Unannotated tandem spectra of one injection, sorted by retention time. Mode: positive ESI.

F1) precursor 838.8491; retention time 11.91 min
158.963 254
173.079 328
174.080 101
226.952 999
227.960 86
430.910 166
566.884 115
634.872 215
685.429 122
702.863 156
771.491 101
772.495 93
835.571 122
836.576 124

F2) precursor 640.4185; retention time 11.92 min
160.972 175
226.952 301
228.139 204
232.148 186
265.962 193
284.264 208
290.250 219
312.312 234
337.138 178
393.209 197
510.837 178
569.297 223
638.605 297
640.409 999

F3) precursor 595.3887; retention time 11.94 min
150.123 95
163.123 93
226.950 126
279.226 105
284.291 204
401.955 107
465.335 111
492.549 233
510.586 120
525.284 144
526.294 213
592.633 130
593.442 95
595.382 999

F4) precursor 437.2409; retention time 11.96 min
188.995 113
215.121 97
243.282 68
252.888 72
298.974 82
300.973 72
323.866 72
351.096 136
367.152 84
367.278 95
434.340 109
435.194 109
435.359 109
437.237 999

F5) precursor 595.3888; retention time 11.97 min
104.106 100
158.968 106
184.895 121
226.952 249
243.136 106
282.315 143
362.928 137
399.227 108
494.559 123
525.270 176
525.299 121
593.372 127
593.510 118
595.386 999

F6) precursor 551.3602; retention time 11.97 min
117.053 136
130.157 156
158.967 150
226.955 133
282.322 159
304.140 153
309.165 133
385.952 148
402.299 139
481.261 295
482.279 247
548.478 221
549.474 235
551.352 999

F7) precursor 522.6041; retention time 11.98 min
137.125 39
242.132 31
270.321 34
282.318 29
283.178 29
389.007 28
451.104 31
464.531 29
486.300 29
519.338 37
519.474 29
519.558 38
520.575 51
522.597 999

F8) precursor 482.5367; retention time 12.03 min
148.111 233
201.115 186
226.953 175
241.268 160
243.946 186
254.284 412
255.284 160
282.323 168
296.329 182
391.207 164
441.295 999
442.301 412
458.806 219
480.514 463

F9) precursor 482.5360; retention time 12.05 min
137.129 82
197.979 87
241.277 77
254.282 99
255.290 135
258.280 165
422.264 87
426.474 96
441.301 229
442.297 193
464.517 120
480.262 82
480.533 105
482.530 999

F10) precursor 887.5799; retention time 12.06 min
123.042 150
221.986 155
226.948 558
362.935 176
430.915 170
494.567 173
535.229 147
549.247 581
550.262 297
608.261 343
609.274 999
610.273 721
885.316 163
885.550 460

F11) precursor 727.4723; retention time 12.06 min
122.097 55
158.961 65
206.109 59
226.949 143
248.145 492
357.139 58
433.194 133
434.204 73
451.206 147
685.435 999
686.435 616
687.446 57
725.466 90
725.583 74

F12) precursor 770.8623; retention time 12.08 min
116.078 179
136.115 142
158.962 381
226.952 999
227.955 164
323.869 140
362.927 247
430.918 369
498.897 443
566.889 234
634.882 267
702.879 247
765.663 179
768.608 172

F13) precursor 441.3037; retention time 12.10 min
244.064 78
251.077 75
267.120 75
272.093 103
304.976 64
306.906 69
328.354 73
373.223 81
383.223 72
438.235 117
438.778 78
439.192 73
439.347 65
441.297 999

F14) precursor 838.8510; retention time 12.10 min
135.000 97
158.963 163
192.068 99
226.951 999
362.925 176
363.951 141
430.913 236
498.902 97
566.889 386
634.866 118
698.922 109
702.864 444
771.484 167
836.901 109

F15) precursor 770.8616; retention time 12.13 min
158.962 434
226.949 999
226.992 100
227.959 96
343.227 95
362.924 178
430.909 454
498.900 315
566.890 335
634.875 169
702.867 128
711.621 85
767.423 83
767.712 87

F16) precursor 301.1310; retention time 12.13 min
133.086 615
184.883 953
199.061 615
212.232 661
224.251 569
232.979 661
240.227 554
282.227 569
283.172 753
298.342 738
299.111 615
299.180 999
299.358 584

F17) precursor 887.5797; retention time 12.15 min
226.955 115
233.983 92
243.939 98
265.960 115
430.926 147
469.336 99
549.251 298
550.256 340
551.265 127
608.261 191
609.271 999
610.273 376
885.665 101
885.777 107

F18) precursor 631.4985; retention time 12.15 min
158.963 444
226.952 893
272.198 143
352.917 170
362.925 415
363.925 222
430.915 614
498.904 180
545.408 178
629.373 999
629.432 146
629.473 155
629.513 153
629.549 173

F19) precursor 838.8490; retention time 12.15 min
158.963 160
226.952 999
264.069 75
362.925 206
420.888 72
430.916 161
443.306 81
498.901 153
566.890 129
634.887 136
635.888 81
702.861 207
771.470 160
772.515 124

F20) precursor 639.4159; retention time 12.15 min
158.969 219
232.986 120
243.953 120
283.260 91
300.968 99
309.199 91
320.209 91
369.887 93
371.162 152
470.919 108
573.508 95
637.364 160
637.456 99
639.410 999

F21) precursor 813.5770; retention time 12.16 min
135.003 264
135.106 193
150.128 999
226.950 644
265.964 173
329.202 182
393.289 247
430.919 193
455.319 236
469.924 224
494.558 185
534.259 233
535.271 534
810.633 187

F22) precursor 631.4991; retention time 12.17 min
158.963 570
197.112 130
226.951 999
319.227 182
337.272 135
362.929 538
421.337 135
430.914 518
478.541 133
498.893 268
545.428 142
552.534 135
629.371 209
629.550 165

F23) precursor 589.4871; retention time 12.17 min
109.102 91
173.084 110
223.094 87
315.229 89
363.932 96
388.877 96
443.330 85
456.857 87
525.235 94
554.389 107
587.266 93
587.440 142
587.502 125
589.479 999

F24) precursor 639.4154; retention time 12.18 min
132.989 85
226.950 101
270.323 88
275.128 76
282.327 79
431.255 80
438.950 127
498.895 98
546.591 86
565.169 88
569.310 95
596.512 85
637.465 91
639.408 999

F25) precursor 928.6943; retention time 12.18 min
226.953 999
259.092 378
287.088 311
323.110 963
362.166 275
494.566 423
495.570 504
819.516 288
859.540 315
868.663 306
868.732 284
871.621 522
925.864 270
926.671 320

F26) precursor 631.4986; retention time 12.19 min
158.965 619
226.949 745
227.955 126
294.938 167
319.222 178
362.926 836
363.925 184
409.215 117
430.911 999
498.900 236
628.383 145
629.367 206
629.474 290
629.536 186

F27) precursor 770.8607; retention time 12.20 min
122.099 107
158.964 284
192.057 100
226.952 999
227.955 180
294.944 111
362.923 450
420.891 98
430.908 279
469.928 107
498.902 510
566.886 126
634.877 126
768.584 100

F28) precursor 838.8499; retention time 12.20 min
158.964 202
226.951 999
245.125 104
294.936 75
362.929 177
430.912 204
461.055 72
566.888 205
609.372 75
634.875 189
702.864 180
703.872 103
771.480 88
835.628 73

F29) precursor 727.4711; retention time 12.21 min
161.126 94
173.151 90
197.981 90
226.949 259
298.749 107
385.235 87
430.928 102
657.379 112
657.871 112
685.433 999
686.435 282
687.442 213
724.526 100
725.609 102

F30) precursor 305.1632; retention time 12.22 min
177.088 416
185.127 466
212.234 300
213.233 383
243.132 358
289.159 308
290.042 408
303.100 999
303.128 782

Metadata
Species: Cyanobacteria
Instrument: maXis
Preparation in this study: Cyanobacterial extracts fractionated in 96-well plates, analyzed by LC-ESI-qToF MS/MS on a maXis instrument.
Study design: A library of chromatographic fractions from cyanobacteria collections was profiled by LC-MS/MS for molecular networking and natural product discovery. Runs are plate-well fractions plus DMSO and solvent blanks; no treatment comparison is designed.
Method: LC-ESI-qToF MS/MS, maXis
Study: Cyanobacteria
